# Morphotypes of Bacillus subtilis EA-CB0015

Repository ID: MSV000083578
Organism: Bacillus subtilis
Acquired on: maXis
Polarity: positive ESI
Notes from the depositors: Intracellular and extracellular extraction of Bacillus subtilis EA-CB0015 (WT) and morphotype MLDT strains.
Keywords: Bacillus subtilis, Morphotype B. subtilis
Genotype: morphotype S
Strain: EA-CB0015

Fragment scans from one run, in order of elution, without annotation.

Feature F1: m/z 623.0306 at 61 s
540.005 / 9999, 623.032 / 9964,
477.988 / 4388, 558.018 / 3421,
475.992 / 2480, 393.970 / 2457,
455.988 / 2227, 413.976 / 1779,
415.971 / 1572, 331.954 / 1385,
541.009 / 1130, 457.984 / 780,
351.961 / 716, 353.956 / 668

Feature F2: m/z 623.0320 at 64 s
540.005 / 9999, 623.033 / 8437,
477.988 / 3973, 558.017 / 3499,
475.991 / 2552, 393.968 / 2291,
455.987 / 1790, 413.976 / 1466,
415.970 / 1377, 331.952 / 1240,
541.007 / 1192, 351.959 / 818,
289.942 / 703, 457.984 / 667

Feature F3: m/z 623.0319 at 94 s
540.005 / 9999, 623.032 / 8423,
477.989 / 3830, 558.016 / 3473,
475.992 / 2365, 393.970 / 2246,
455.987 / 2086, 415.971 / 1472,
413.974 / 1404, 331.953 / 1328,
541.006 / 1152, 351.959 / 882,
289.942 / 746, 457.984 / 725

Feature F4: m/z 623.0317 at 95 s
540.006 / 9999, 623.032 / 8611,
477.990 / 3956, 558.016 / 3458,
475.993 / 2359, 393.969 / 2194,
455.986 / 1942, 415.971 / 1679,
413.975 / 1639, 541.010 / 1198,
331.951 / 1157, 351.958 / 896,
289.942 / 702, 457.981 / 603

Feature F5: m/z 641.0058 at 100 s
602.018 / 9999, 641.012 / 1714,
601.974 / 1623, 331.952 / 1291,
159.056 / 972, 539.992 / 946,
622.024 / 921, 198.125 / 844,
638.341 / 844, 601.446 / 831,
603.040 / 806, 582.000 / 793,
617.981 / 793, 156.078 / 742

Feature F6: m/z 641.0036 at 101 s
602.018 / 9999, 540.007 / 2629,
641.013 / 1562, 603.027 / 1330,
518.003 / 967, 330.985 / 735,
393.966 / 649, 257.061 / 642,
270.056 / 603, 155.005 / 580,
604.031 / 487, 288.924 / 449,
538.005 / 433, 455.991 / 425

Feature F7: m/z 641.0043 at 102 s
602.021 / 9999, 603.032 / 2895,
582.013 / 2732, 601.954 / 1716,
540.012 / 1279, 331.660 / 1049,
455.986 / 776, 638.001 / 721,
350.959 / 710, 465.026 / 710,
597.964 / 710, 541.017 / 699,
397.186 / 634, 284.942 / 623

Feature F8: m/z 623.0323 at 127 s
540.006 / 9999, 623.031 / 8668,
477.988 / 3903, 558.016 / 3603,
475.992 / 2402, 393.968 / 2221,
455.987 / 2061, 415.972 / 1548,
413.976 / 1503, 331.951 / 1477,
541.008 / 1341, 351.957 / 830,
289.943 / 793, 457.979 / 629

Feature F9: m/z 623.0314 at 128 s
540.006 / 9999, 623.031 / 8997,
477.988 / 4146, 558.016 / 3748,
393.969 / 2586, 475.993 / 2396,
455.984 / 2025, 413.977 / 1576,
331.952 / 1453, 415.970 / 1366,
541.009 / 1141, 457.983 / 822,
351.959 / 802, 289.941 / 728

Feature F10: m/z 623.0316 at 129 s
540.005 / 9999, 623.031 / 8913,
477.989 / 3731, 558.016 / 3311,
393.970 / 2518, 475.992 / 2310,
455.987 / 2112, 415.970 / 1663,
413.974 / 1566, 331.953 / 1293,
541.007 / 1220, 351.959 / 1021,
289.942 / 689, 457.983 / 665

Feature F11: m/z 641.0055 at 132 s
602.021 / 9999, 540.002 / 1216,
517.993 / 969, 110.074 / 854,
378.982 / 767, 603.015 / 757,
619.977 / 696, 289.123 / 652,
310.979 / 626, 455.995 / 564,
631.001 / 529, 455.058 / 520,
535.594 / 511, 330.943 / 493

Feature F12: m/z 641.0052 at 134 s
602.021 / 9999, 540.013 / 2392,
304.161 / 1182, 320.995 / 1182,
120.978 / 1141, 582.004 / 1099,
501.273 / 973, 465.001 / 959,
477.986 / 904, 318.082 / 876,
242.111 / 862, 493.152 / 862,
198.102 / 848, 562.037 / 848

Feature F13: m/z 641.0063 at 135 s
602.020 / 9999, 603.040 / 1578,
539.991 / 994, 518.003 / 891,
637.984 / 734, 455.980 / 687,
252.044 / 678, 325.146 / 594,
641.001 / 594, 272.904 / 576,
310.092 / 576, 639.223 / 576,
331.228 / 566, 141.987 / 539

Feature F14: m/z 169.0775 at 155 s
169.078 / 9999, 142.064 / 1459,
143.050 / 1346, 143.008 / 755,
139.042 / 704, 164.993 / 704,
115.059 / 622, 121.994 / 592,
157.051 / 541

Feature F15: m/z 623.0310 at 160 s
540.005 / 9999, 623.032 / 9116,
477.988 / 4034, 558.017 / 3417,
393.970 / 2419, 475.992 / 2380,
455.987 / 2113, 413.974 / 1666,
415.972 / 1601, 331.953 / 1184,
541.008 / 1143, 351.957 / 997,
289.942 / 790, 457.983 / 650

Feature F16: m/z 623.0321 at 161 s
540.005 / 9999, 623.032 / 8700,
477.988 / 3762, 558.015 / 3188,
393.969 / 2346, 475.992 / 2311,
455.987 / 1983, 415.970 / 1400,
413.976 / 1368, 331.952 / 1230,
541.008 / 1089, 351.959 / 789,
289.944 / 682, 457.982 / 579

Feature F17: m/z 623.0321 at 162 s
540.005 / 9999, 623.032 / 8983,
477.988 / 4092, 558.016 / 3510,
393.969 / 2480, 475.993 / 2222,
455.986 / 1907, 415.971 / 1594,
413.976 / 1482, 331.952 / 1288,
541.007 / 1141, 351.959 / 1003,
289.943 / 810, 457.981 / 699

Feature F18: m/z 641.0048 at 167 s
602.027 / 9999, 203.102 / 1720,
410.244 / 1119, 582.007 / 984,
314.173 / 881, 429.172 / 850,
233.141 / 787, 197.127 / 777,
329.953 / 767, 374.930 / 715,
562.027 / 705, 301.205 / 695,
219.109 / 674, 283.013 / 674

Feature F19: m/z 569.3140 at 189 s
569.314 / 9999, 102.056 / 839,
230.081 / 742, 202.081 / 644,
489.932 / 614, 251.086 / 560,
490.009 / 517, 243.143 / 499,
136.067 / 493, 213.161 / 475,
506.098 / 444, 279.199 / 432,
149.020 / 426, 185.166 / 420

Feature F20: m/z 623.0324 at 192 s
540.005 / 9999, 623.031 / 8818,
477.988 / 4308, 558.017 / 3319,
475.992 / 2358, 393.969 / 2130,
455.986 / 2075, 413.975 / 1534,
415.970 / 1378, 331.951 / 1283,
541.008 / 1154, 351.958 / 996,
289.943 / 737, 457.982 / 706

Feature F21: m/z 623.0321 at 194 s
540.005 / 9999, 623.032 / 8738,
477.988 / 4412, 558.016 / 3357,
393.969 / 2635, 475.991 / 2382,
455.985 / 2296, 413.976 / 1620,
415.971 / 1395, 331.952 / 1372,
541.008 / 1288, 289.942 / 852,
351.959 / 840, 457.982 / 692

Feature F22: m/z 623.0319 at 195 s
540.005 / 9999, 623.031 / 9640,
477.989 / 4053, 558.016 / 3471,
393.969 / 2587, 475.992 / 2528,
455.985 / 2044, 413.977 / 1752,
415.970 / 1400, 331.953 / 1328,
541.007 / 1100, 351.960 / 938,
289.942 / 823, 457.983 / 597

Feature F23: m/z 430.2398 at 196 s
216.122 / 9999, 159.067 / 2856,
217.125 / 2148, 242.150 / 1324,
115.041 / 1105, 168.066 / 980,
172.112 / 949, 400.196 / 917,
97.034 / 876, 166.869 / 814,
213.094 / 803, 302.969 / 792,
149.936 / 782, 222.087 / 782

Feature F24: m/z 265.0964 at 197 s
206.083 / 9999, 265.094 / 7006,
247.085 / 4699, 207.089 / 3071,
219.089 / 2267, 248.091 / 1507,
185.067 / 1306, 235.086 / 1157,
220.093 / 828, 208.088 / 817,
209.104 / 644, 125.099 / 460,
206.118 / 431, 135.093 / 385

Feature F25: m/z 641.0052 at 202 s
602.021 / 9999, 603.044 / 1647,
637.991 / 1246, 601.952 / 1080,
540.010 / 1045, 326.208 / 784,
539.938 / 723, 157.005 / 705,
199.114 / 679, 187.073 / 610,
307.171 / 601, 602.998 / 601,
313.144 / 592, 175.075 / 583

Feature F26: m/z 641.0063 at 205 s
602.024 / 9999, 603.024 / 1337,
155.083 / 1267, 383.223 / 1164,
229.155 / 991, 384.222 / 991,
378.168 / 922, 183.143 / 897,
525.313 / 845, 268.170 / 836,
286.178 / 759, 498.311 / 673,
240.160 / 646, 533.243 / 646

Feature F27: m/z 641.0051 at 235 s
602.018 / 9999, 603.016 / 1673,
159.093 / 875, 280.923 / 738,
174.126 / 729, 622.050 / 678,
638.004 / 669, 509.739 / 661,
562.018 / 661, 207.148 / 609,
582.020 / 601, 352.009 / 592,
619.906 / 584, 562.240 / 575

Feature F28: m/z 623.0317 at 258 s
540.006 / 9999, 623.032 / 8666,
477.988 / 4101, 558.016 / 3096,
393.968 / 2441, 475.992 / 2346,
455.984 / 2132, 415.971 / 1634,
413.976 / 1554, 541.009 / 1198,
331.951 / 1023, 351.961 / 945,
289.943 / 705, 457.982 / 614

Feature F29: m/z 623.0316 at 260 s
540.005 / 9999, 623.031 / 9460,
477.988 / 3938, 558.016 / 3435,
393.969 / 2232, 455.987 / 2035,
475.991 / 1999, 413.975 / 1357,
331.953 / 1344, 541.009 / 1319,
415.971 / 1250, 351.957 / 958,
289.943 / 732, 457.981 / 626

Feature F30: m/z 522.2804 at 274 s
184.206 / 9999, 136.077 / 5063,
275.103 / 1644, 233.091 / 1567,
212.103 / 1362, 185.209 / 1337,
182.081 / 1299, 250.118 / 1216,
278.115 / 1156, 261.086 / 1068,
299.136 / 1029, 157.061 / 787,
165.054 / 780, 276.103 / 775

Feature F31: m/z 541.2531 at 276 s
541.254 / 9999, 532.745 / 3523,
532.246 / 2661, 120.068 / 1317,
527.268 / 1254, 435.224 / 1153,
102.058 / 1044, 510.737 / 999,
517.754 / 981, 526.252 / 945,
225.128 / 881, 523.743 / 872,
181.097 / 845, 476.213 / 845

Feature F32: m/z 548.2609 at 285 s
548.262 / 9999, 539.257 / 1446,
539.751 / 1283, 540.246 / 1175,
530.744 / 614, 533.261 / 584,
531.240 / 575, 534.265 / 464,
533.761 / 458, 525.757 / 409,
136.075 / 366, 524.749 / 349,
540.750 / 307, 525.257 / 301

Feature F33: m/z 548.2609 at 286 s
548.260 / 9999, 539.751 / 1896,
539.255 / 967, 540.252 / 935,
533.260 / 610, 533.757 / 488,
530.751 / 465, 534.264 / 450,
540.751 / 402, 136.077 / 358,
531.236 / 317, 530.258 / 282,
525.250 / 278, 525.760 / 226

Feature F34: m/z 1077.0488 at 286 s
548.260 / 9999, 548.766 / 4843,
1077.041 / 2469, 1057.560 / 1422,
549.271 / 1340, 655.219 / 1059,
1040.520 / 632, 549.773 / 550,
270.186 / 538, 548.147 / 497,
548.115 / 492, 539.253 / 415,
550.742 / 410, 1023.526 / 410

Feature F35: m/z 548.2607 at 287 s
548.260 / 9999, 540.247 / 1887,
120.068 / 1835, 539.755 / 1121,
534.262 / 793, 533.263 / 757,
517.232 / 745, 370.286 / 722,
539.247 / 655, 418.723 / 603,
533.763 / 603, 539.275 / 603,
370.179 / 558, 378.106 / 536

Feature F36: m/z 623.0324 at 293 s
540.007 / 9999, 623.032 / 8512,
477.988 / 4041, 558.017 / 3458,
393.968 / 2277, 475.992 / 2138,
455.987 / 1979, 415.972 / 1804,
413.975 / 1578, 541.007 / 1318,
331.949 / 1222, 289.943 / 845,
351.959 / 712, 457.983 / 668

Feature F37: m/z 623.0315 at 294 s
540.005 / 9999, 623.031 / 9399,
477.989 / 4081, 558.014 / 2825,
393.968 / 2420, 475.993 / 2376,
455.986 / 1638, 413.974 / 1457,
415.970 / 1428, 331.952 / 1106,
541.007 / 945, 351.959 / 890,
457.982 / 630, 289.942 / 599

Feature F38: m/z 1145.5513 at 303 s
159.093 / 9999, 262.118 / 7900,
245.089 / 7333, 213.088 / 3916,
502.236 / 2785, 183.148 / 2042,
316.166 / 1832, 246.094 / 1691,
270.112 / 1686, 577.273 / 1466,
573.265 / 1455, 474.242 / 1429,
503.243 / 1398, 263.122 / 1377

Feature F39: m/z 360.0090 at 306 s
300.289 / 9999, 256.264 / 9833,
212.235 / 9682, 106.053 / 2776,
301.287 / 2524, 344.304 / 2040,
256.223 / 1388, 102.092 / 1338,
120.074 / 1338, 203.105 / 1070,
301.104 / 1070, 236.204 / 1053,
277.101 / 1020, 343.272 / 953

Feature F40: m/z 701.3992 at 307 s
226.119 / 9999, 115.090 / 6552,
356.242 / 5507, 226.217 / 4006,
198.125 / 3379, 328.245 / 2986,
327.165 / 2937, 102.058 / 2812,
231.099 / 2253, 338.232 / 1963,
309.155 / 1940, 644.011 / 1642,
187.144 / 1523, 169.135 / 1423

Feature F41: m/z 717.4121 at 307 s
458.262 / 9999, 226.119 / 6816,
233.151 / 4265, 115.089 / 3005,
459.258 / 2927, 370.253 / 2910,
607.306 / 2705, 376.148 / 2257,
441.229 / 1554, 325.185 / 1339,
198.126 / 1262, 608.325 / 1254,
609.310 / 1185, 227.122 / 1159

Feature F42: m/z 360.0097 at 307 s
300.289 / 9999, 256.264 / 9511,
212.242 / 1991, 207.209 / 1489,
208.095 / 1261, 300.249 / 1170,
174.056 / 1079, 285.176 / 1079,
133.973 / 1033, 298.911 / 1003,
152.072 / 973, 180.155 / 973,
213.014 / 958, 111.114 / 942

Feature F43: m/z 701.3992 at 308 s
226.118 / 9999, 115.090 / 6508,
356.243 / 5146, 198.125 / 2910,
226.215 / 2805, 102.060 / 2544,
327.163 / 2461, 328.245 / 2418,
231.101 / 2015, 187.145 / 1961,
309.158 / 1732, 329.252 / 1511,
227.126 / 1488, 644.004 / 1326

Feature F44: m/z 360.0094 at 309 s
300.287 / 9999, 256.263 / 6991,
106.054 / 1850, 257.266 / 1229,
228.117 / 1147, 132.108 / 1113,
202.111 / 984, 344.318 / 937,
324.251 / 820, 341.256 / 749,
191.031 / 738, 116.056 / 726,
202.907 / 714, 300.902 / 679

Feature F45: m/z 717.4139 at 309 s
458.260 / 9999, 226.118 / 7577,
233.151 / 3188, 607.308 / 2563,
441.231 / 2544, 370.259 / 2422,
361.205 / 2403, 198.124 / 2043,
327.166 / 1940, 459.259 / 1892,
227.113 / 1864, 132.103 / 1854,
169.136 / 1816, 115.091 / 1798

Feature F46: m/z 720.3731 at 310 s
720.367 / 9999, 398.241 / 2795,
458.263 / 1664, 226.116 / 1595,
132.104 / 1209, 551.513 / 1170,
327.169 / 1093, 399.245 / 1054,
102.060 / 1025, 485.706 / 986,
440.254 / 900, 131.101 / 890,
543.254 / 890, 441.226 / 870

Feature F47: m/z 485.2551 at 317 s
102.061 / 9999, 240.229 / 4253,
115.091 / 2832, 223.204 / 2815,
463.698 / 2605, 97.107 / 2580,
450.201 / 2536, 433.180 / 2529,
455.190 / 2412, 442.176 / 2252,
149.133 / 2218, 136.081 / 1848,
226.116 / 1781, 415.165 / 1774

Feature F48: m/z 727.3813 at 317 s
727.380 / 9999, 226.119 / 3447,
458.262 / 3159, 459.262 / 1644,
705.370 / 1304, 233.145 / 1295,
115.088 / 1203, 607.307 / 1079,
376.146 / 967, 327.163 / 863,
520.736 / 803, 705.872 / 788,
696.374 / 761, 542.747 / 691

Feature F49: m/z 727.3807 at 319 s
727.381 / 9999, 458.261 / 5864,
226.119 / 3725, 233.150 / 2710,
441.236 / 2145, 607.299 / 1902,
115.089 / 1756, 384.271 / 1348,
459.262 / 1241, 705.866 / 1111,
102.058 / 891, 542.742 / 885,
543.243 / 878, 227.124 / 803

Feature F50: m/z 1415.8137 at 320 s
1415.818 / 9999, 932.466 / 4111,
933.479 / 2218, 1046.553 / 2051,
115.089 / 1495, 934.483 / 1420,
915.458 / 1360, 309.140 / 1198,
1398.810 / 1171, 1317.729 / 1160,
904.479 / 1133, 1397.786 / 1058,
558.289 / 966, 575.310 / 939

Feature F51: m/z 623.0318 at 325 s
540.005 / 9999, 623.032 / 9001,
477.990 / 3863, 558.016 / 3439,
393.970 / 2245, 475.994 / 2181,
455.986 / 1914, 413.977 / 1481,
415.971 / 1378, 541.009 / 1274,
331.952 / 1258, 289.942 / 877,
351.958 / 842, 290.926 / 656

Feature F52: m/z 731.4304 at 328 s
458.257 / 9999, 226.119 / 8578,
459.262 / 4465, 607.311 / 4116,
327.162 / 2619, 233.149 / 2232,
398.292 / 2182, 247.162 / 2163,
115.093 / 2103, 343.201 / 1875,
132.106 / 1846, 441.232 / 1687,
265.116 / 1498, 590.294 / 1438

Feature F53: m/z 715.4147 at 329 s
226.118 / 9999, 384.271 / 5380,
115.089 / 3784, 356.278 / 2981,
715.420 / 2768, 523.780 / 2717,
254.247 / 2651, 231.097 / 2157,
198.123 / 2066, 327.164 / 1905,
524.278 / 1714, 309.152 / 1688,
102.058 / 1620, 187.144 / 1427

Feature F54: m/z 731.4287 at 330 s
226.119 / 9999, 458.256 / 9193,
472.279 / 4851, 233.148 / 4560,
459.259 / 3642, 607.316 / 3303,
198.122 / 3105, 398.290 / 3086,
327.165 / 2435, 384.270 / 2394,
146.120 / 2095, 440.250 / 1909,
254.245 / 1899, 441.234 / 1775

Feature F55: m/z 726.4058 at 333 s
115.090 / 9999, 102.059 / 9760,
226.118 / 9579, 384.274 / 4851,
726.409 / 4846, 254.246 / 4604,
520.334 / 3701, 356.277 / 3645,
198.123 / 2632, 385.276 / 2151,
327.170 / 1736, 534.770 / 1681,
231.097 / 1672, 357.283 / 1549

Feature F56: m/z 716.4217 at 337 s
226.119 / 9999, 458.260 / 8983,
115.089 / 4519, 233.149 / 3894,
198.124 / 3745, 327.164 / 2649,
607.313 / 2303, 441.236 / 2241,
231.098 / 2234, 384.274 / 2118,
215.137 / 1858, 459.262 / 1821,
102.060 / 1743, 589.294 / 1687

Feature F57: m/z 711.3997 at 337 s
115.090 / 9999, 102.058 / 6430,
226.118 / 5878, 354.263 / 3242,
490.328 / 2290, 198.124 / 1777,
711.401 / 1548, 326.262 / 1290,
468.341 / 1115, 227.120 / 1081,
116.095 / 1054, 534.767 / 986,
537.483 / 986, 535.280 / 973

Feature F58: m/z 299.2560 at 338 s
282.277 / 9999, 283.288 / 2337,
283.042 / 870, 97.080 / 849,
190.966 / 765, 228.979 / 713,
232.960 / 691, 258.283 / 691,
246.994 / 619, 260.107 / 619,
241.071 / 597, 119.088 / 576,
106.090 / 566, 257.200 / 555

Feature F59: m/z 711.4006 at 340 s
115.089 / 9999, 226.116 / 9765,
102.059 / 5864, 354.262 / 5082,
490.321 / 2998, 711.403 / 2627,
198.127 / 1759, 327.163 / 1577,
535.270 / 1577, 537.486 / 1512,
355.263 / 1311, 244.127 / 1246,
187.142 / 1207, 231.095 / 1168

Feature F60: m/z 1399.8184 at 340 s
226.119 / 9999, 1399.826 / 8359,
309.152 / 5288, 115.090 / 3979,
933.484 / 3315, 327.166 / 3137,
932.472 / 3120, 631.404 / 3044,
575.320 / 2763, 816.370 / 2389,
904.489 / 2075, 613.391 / 2049,
461.242 / 1871, 1046.575 / 1871

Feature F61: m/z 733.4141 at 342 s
226.118 / 9999, 115.089 / 7553,
102.059 / 6625, 398.285 / 5859,
370.293 / 5073, 733.417 / 4843,
268.262 / 3923, 534.775 / 1886,
327.165 / 1669, 187.143 / 1526,
269.261 / 1402, 534.350 / 1398,
251.232 / 1355, 198.122 / 1308

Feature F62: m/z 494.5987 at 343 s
195.004 / 9999, 299.252 / 5170,
102.059 / 4135, 176.993 / 3444,
401.205 / 1672, 300.257 / 1592,
136.078 / 1340, 464.212 / 1169,
491.199 / 1151, 399.185 / 1115,
243.111 / 1106, 420.213 / 1097,
463.697 / 1079, 187.138 / 989

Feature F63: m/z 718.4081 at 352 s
115.090 / 9999, 226.118 / 9062,
102.059 / 5449, 368.277 / 4121,
718.408 / 4082, 504.343 / 3076,
534.767 / 1916, 526.259 / 1560,
198.126 / 1402, 116.093 / 1271,
505.344 / 1176, 369.285 / 1147,
187.138 / 1113, 327.164 / 1001

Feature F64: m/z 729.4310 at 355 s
226.119 / 9999, 412.304 / 4975,
115.090 / 4389, 282.277 / 3391,
198.123 / 3371, 384.309 / 2988,
729.434 / 2751, 523.781 / 2571,
231.097 / 2502, 327.165 / 2438,
102.059 / 1913, 227.123 / 1556,
413.311 / 1518, 309.157 / 1474

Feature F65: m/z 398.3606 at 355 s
398.360 / 9999, 336.324 / 8544,
337.328 / 2788, 102.095 / 1190,
380.356 / 910, 310.302 / 575,
151.987 / 475, 133.975 / 449,
314.963 / 435, 336.263 / 387,
292.289 / 380, 381.339 / 339,
224.199 / 280, 113.966 / 273

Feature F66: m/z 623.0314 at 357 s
540.006 / 9999, 623.031 / 7796,
477.989 / 3891, 558.017 / 3049,
475.993 / 2144, 393.968 / 1939,
455.985 / 1864, 413.975 / 1549,
541.007 / 1269, 415.971 / 1263,
331.953 / 1248, 351.959 / 861,
289.943 / 785, 353.953 / 575

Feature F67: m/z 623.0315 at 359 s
540.005 / 9999, 623.032 / 8804,
477.988 / 3752, 558.016 / 3261,
475.993 / 2391, 393.968 / 2287,
455.985 / 2054, 413.976 / 1676,
415.972 / 1362, 331.953 / 1241,
541.009 / 1184, 289.942 / 793,
290.927 / 677, 351.961 / 677

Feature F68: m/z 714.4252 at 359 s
226.118 / 9999, 382.293 / 4526,
115.090 / 3877, 198.124 / 3032,
231.098 / 2292, 102.060 / 1988,
327.164 / 1634, 187.145 / 1442,
383.298 / 1214, 330.161 / 1094,
354.301 / 1052, 575.320 / 1016,
309.152 / 1010, 227.123 / 971

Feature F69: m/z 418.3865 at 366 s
312.324 / 9999, 418.385 / 5082,
313.330 / 2990, 400.375 / 887,
102.097 / 868, 356.349 / 554,
401.386 / 331

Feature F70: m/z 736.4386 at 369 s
226.120 / 9999, 115.090 / 6171,
426.320 / 3838, 198.125 / 3235,
231.098 / 2893, 296.294 / 2580,
102.058 / 2464, 398.332 / 2364,
327.162 / 2276, 227.124 / 1461,
575.319 / 1279, 187.144 / 1257,
244.128 / 1235, 427.322 / 1235

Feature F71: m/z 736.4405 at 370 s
226.118 / 9999, 115.090 / 5141,
102.060 / 3891, 231.095 / 2497,
565.514 / 2169, 169.138 / 2151,
198.122 / 2124, 426.320 / 2124,
232.099 / 1695, 296.298 / 1695,
558.291 / 1377, 398.322 / 1276,
187.144 / 1258, 203.102 / 1149

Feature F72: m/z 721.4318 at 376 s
226.118 / 9999, 396.311 / 3371,
198.124 / 3222, 115.090 / 2641,
231.095 / 2324, 227.127 / 2042,
169.137 / 1795, 187.142 / 1760,
102.058 / 1691, 213.086 / 1655,
327.167 / 1409, 350.215 / 1390,
201.121 / 1346, 551.494 / 1214

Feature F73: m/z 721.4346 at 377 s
226.118 / 9999, 115.090 / 6884,
396.313 / 5810, 231.100 / 3298,
198.123 / 3044, 551.502 / 2900,
327.165 / 2153, 102.056 / 1910,
309.148 / 1477, 227.122 / 1405,
368.313 / 1243, 201.127 / 1135,
213.085 / 1135, 310.150 / 1090

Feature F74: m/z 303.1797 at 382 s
171.014 / 9999, 237.099 / 2695,
221.101 / 1434, 155.021 / 1413,
121.017 / 985, 165.981 / 807,
172.009 / 752, 203.092 / 709,
137.011 / 704, 156.022 / 601,
153.005 / 558, 173.013 / 509,
219.080 / 460, 300.995 / 368

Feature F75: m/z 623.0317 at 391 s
540.006 / 9999, 623.032 / 9798,
477.988 / 4019, 558.017 / 3426,
475.994 / 2188, 455.987 / 2020,
393.968 / 1881, 415.973 / 1410,
331.951 / 1346, 413.974 / 1292,
541.008 / 1207, 351.957 / 1000,
289.941 / 806, 457.984 / 721

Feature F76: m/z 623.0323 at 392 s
540.005 / 9999, 623.032 / 7901,
477.987 / 4357, 558.017 / 2712,
393.969 / 2571, 475.993 / 2427,
455.985 / 2002, 415.973 / 1799,
413.975 / 1665, 331.952 / 1406,
351.958 / 1030, 541.008 / 990,
457.980 / 791, 289.942 / 766

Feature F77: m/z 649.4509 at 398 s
649.449 / 9999, 193.198 / 449,
211.136 / 431, 142.948 / 413,
341.066 / 396, 347.229 / 384,
164.068 / 378, 553.244 / 354,
172.047 / 343, 493.097 / 343,
221.112 / 325, 243.901 / 313,
268.988 / 313, 348.150 / 313

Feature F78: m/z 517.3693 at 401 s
517.369 / 9999, 199.183 / 1654,
215.106 / 726, 137.070 / 707,
229.110 / 681, 314.222 / 622,
329.181 / 519, 298.276 / 486,
136.066 / 467, 164.917 / 467,
132.102 / 460, 140.142 / 460,
201.117 / 460, 343.230 / 460

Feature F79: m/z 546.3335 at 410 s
375.170 / 9999, 319.108 / 3613,
376.174 / 2120, 431.235 / 1994,
263.045 / 940, 432.236 / 807,
320.112 / 617, 487.297 / 497,
393.181 / 317

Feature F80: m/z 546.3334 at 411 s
375.170 / 9999, 319.108 / 4306,
376.174 / 2705, 431.232 / 2284,
263.047 / 1305, 320.112 / 856,
432.233 / 539, 487.290 / 478,
509.275 / 345, 377.172 / 320

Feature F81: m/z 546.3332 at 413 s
375.171 / 9999, 319.108 / 4233,
376.174 / 1792, 431.233 / 1742,
263.046 / 1012, 432.243 / 650,
320.110 / 646, 487.292 / 396,
509.280 / 380

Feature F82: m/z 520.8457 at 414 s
356.243 / 9999, 227.174 / 5151,
201.122 / 4865, 199.184 / 3762,
328.185 / 3632, 469.326 / 3503,
328.243 / 3464, 185.163 / 3327,
102.058 / 3059, 229.119 / 3029,
132.104 / 2951, 441.271 / 2951,
226.218 / 2656, 357.244 / 1876

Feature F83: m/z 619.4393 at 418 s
540.005 / 9999, 619.438 / 6357,
477.988 / 4030, 558.016 / 2842,
475.993 / 2768, 455.986 / 2250,
393.969 / 1936, 413.974 / 1439,
351.957 / 1161, 331.950 / 1131,
415.971 / 1114, 541.009 / 820,
289.941 / 692, 457.980 / 486

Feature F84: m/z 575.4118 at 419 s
575.413 / 9999, 300.288 / 1255,
219.173 / 908, 507.274 / 199,
318.304 / 174, 572.046 / 168,
197.094 / 164, 111.076 / 135,
137.135 / 133, 261.073 / 129,
545.377 / 129, 366.140 / 125,
489.993 / 125, 261.010 / 121

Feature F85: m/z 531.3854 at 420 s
531.385 / 9999, 256.263 / 7807,
219.173 / 3728, 133.103 / 1083,
171.104 / 572, 149.098 / 390,
274.273 / 380, 220.176 / 291,
150.102 / 282, 111.083 / 271,
257.262 / 264, 189.109 / 252,
311.293 / 248

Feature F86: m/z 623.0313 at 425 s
540.005 / 9999, 623.033 / 9762,
477.990 / 4179, 558.018 / 3013,
475.993 / 2473, 393.969 / 2232,
455.985 / 1906, 541.007 / 1612,
415.969 / 1542, 413.975 / 1409,
331.952 / 1100, 351.961 / 974,
289.944 / 944, 457.984 / 704

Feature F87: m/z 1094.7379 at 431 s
469.329 / 9999, 356.239 / 4482,
582.414 / 4018, 441.268 / 3957,
1060.595 / 3537, 186.148 / 2749,
227.175 / 2566, 622.031 / 2417,
442.270 / 2346, 299.231 / 2005,
414.264 / 1874, 470.327 / 1689,
583.422 / 1603, 1094.748 / 1532

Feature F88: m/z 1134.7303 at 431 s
1134.739 / 9999, 818.494 / 1566,
779.492 / 1527, 356.243 / 1056,
463.238 / 855, 363.195 / 759,
451.163 / 730, 1132.707 / 682,
1017.613 / 653, 302.971 / 634,
512.359 / 557, 177.159 / 528,
263.098 / 509, 479.057 / 509

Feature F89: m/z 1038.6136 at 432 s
1038.617 / 9999, 227.174 / 2878,
685.448 / 2785, 245.188 / 2075,
465.293 / 2043, 352.213 / 1778,
441.264 / 1763, 483.306 / 1349,
442.281 / 1326, 1020.601 / 1232,
328.194 / 1092, 201.130 / 1077,
572.384 / 998, 578.388 / 967

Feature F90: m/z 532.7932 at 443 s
228.231 / 9999, 530.403 / 5336,
195.173 / 1871, 416.124 / 1715,
132.106 / 1509, 465.200 / 1124,
497.193 / 1067, 229.234 / 968,
532.790 / 890, 102.090 / 811,
484.195 / 768, 177.162 / 762,
386.115 / 762, 402.185 / 747

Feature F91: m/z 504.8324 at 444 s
199.180 / 9999, 227.176 / 8608,
201.124 / 5810, 229.117 / 5639,
195.174 / 4736, 328.185 / 4118,
342.204 / 3728, 324.217 / 3630,
441.275 / 2895, 185.165 / 2280,
245.187 / 2224, 296.210 / 1982,
215.102 / 1717, 213.158 / 1689
